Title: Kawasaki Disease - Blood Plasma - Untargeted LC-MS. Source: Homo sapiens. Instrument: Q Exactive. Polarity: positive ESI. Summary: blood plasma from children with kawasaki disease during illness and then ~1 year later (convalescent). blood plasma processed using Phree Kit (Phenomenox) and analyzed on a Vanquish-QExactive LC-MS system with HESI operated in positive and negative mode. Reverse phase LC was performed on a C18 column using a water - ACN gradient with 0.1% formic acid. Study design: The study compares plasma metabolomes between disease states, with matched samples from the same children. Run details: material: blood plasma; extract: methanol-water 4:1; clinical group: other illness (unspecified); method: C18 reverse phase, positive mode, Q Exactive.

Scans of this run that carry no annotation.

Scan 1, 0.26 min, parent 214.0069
mass/charge;abundance [%]
214.0067;100
96.9220;22
98.9192;10

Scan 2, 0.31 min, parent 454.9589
mass/charge;abundance [%]
418.9821;100
396.9918;80
80.9483;30
112.8957;13
381.0273;9
96.9220;9
338.9223;8
150.9778;7
261.7768;6
69.9453;4

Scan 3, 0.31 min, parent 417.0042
mass/charge;abundance [%]
381.0266;100
199.9911;29
135.0031;19
255.0333;12
359.0432;10
323.0214;7
337.0352;6
269.0494;6
80.9482;5
62.9822;5
353.0314;5
298.9592;4
180.9043;3
112.8960;3
132.0034;3
309.0444;2
335.0175;2
82.9450;2

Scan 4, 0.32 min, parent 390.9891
mass/charge;abundance [%]
390.9870;100
300.9972;18
98.9192;14
96.9218;12
149.0239;9
300.8538;8
80.9480;6

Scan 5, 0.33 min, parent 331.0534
mass/charge;abundance [%]
331.0525;100
287.0557;79
225.0552;54
243.0658;52
269.0452;30
305.0661;26
56.9654;25
199.0757;19
261.0764;13
125.1077;11
181.0647;11
164.0233;10
217.0864;9
201.0549;8
231.0653;7
251.0345;6
200.0236;6
172.0289;6

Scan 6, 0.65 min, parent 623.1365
mass/charge;abundance [%]
331.0456;100
287.0557;31
243.0661;12
225.0557;11
305.0680;11
269.0447;9
567.0795;6
217.0868;6
101.8987;6
484.9088;5
144.9812;5

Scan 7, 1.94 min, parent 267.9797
mass/charge;abundance [%]
225.9689;100
267.9789;31
117.0572;29
143.0732;23
83.9386;7
84.0171;5
90.9870;5

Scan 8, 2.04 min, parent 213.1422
mass/charge;abundance [%]
213.1423;100
145.0432;38
129.0480;23
195.1312;21
131.0275;10
197.1110;7
204.7594;6
79.9433;6
179.1012;6
64.9222;5
70.9399;5
84.0848;5

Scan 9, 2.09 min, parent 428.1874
mass/charge;abundance [%]
126.1279;100
127.1313;66
428.1880;27
380.1844;5

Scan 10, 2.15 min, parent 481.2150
mass/charge;abundance [%]
182.1543;100
124.1123;45
423.1729;28
481.2137;27
387.1960;8
433.2135;4
192.1999;4
110.0917;3
50.9270;2

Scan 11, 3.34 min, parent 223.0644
mass/charge;abundance [%]
223.0635;100
84.9601;56
91.0576;19
83.8879;17

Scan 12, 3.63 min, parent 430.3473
mass/charge;abundance [%]
359.2890;100
377.2995;40
358.2825;24
341.2786;8
217.1900;6
323.2674;6
245.1548;4
209.1337;3
227.1425;3
199.1485;3
91.8811;3
216.1828;3
219.2052;3
247.1689;2
87.1108;2
74.9784;2
130.1539;2

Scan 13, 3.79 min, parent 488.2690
mass/charge;abundance [%]
488.2689;100
444.2785;17
470.2596;11
452.2507;9
256.8754;7
250.0365;7
290.3397;7
241.1367;7
57.9501;5
66.0673;5
60.9729;5

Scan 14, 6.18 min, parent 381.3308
mass/charge;abundance [%]
381.3305;100
129.0481;19
145.0433;14
363.3188;10
347.2888;5
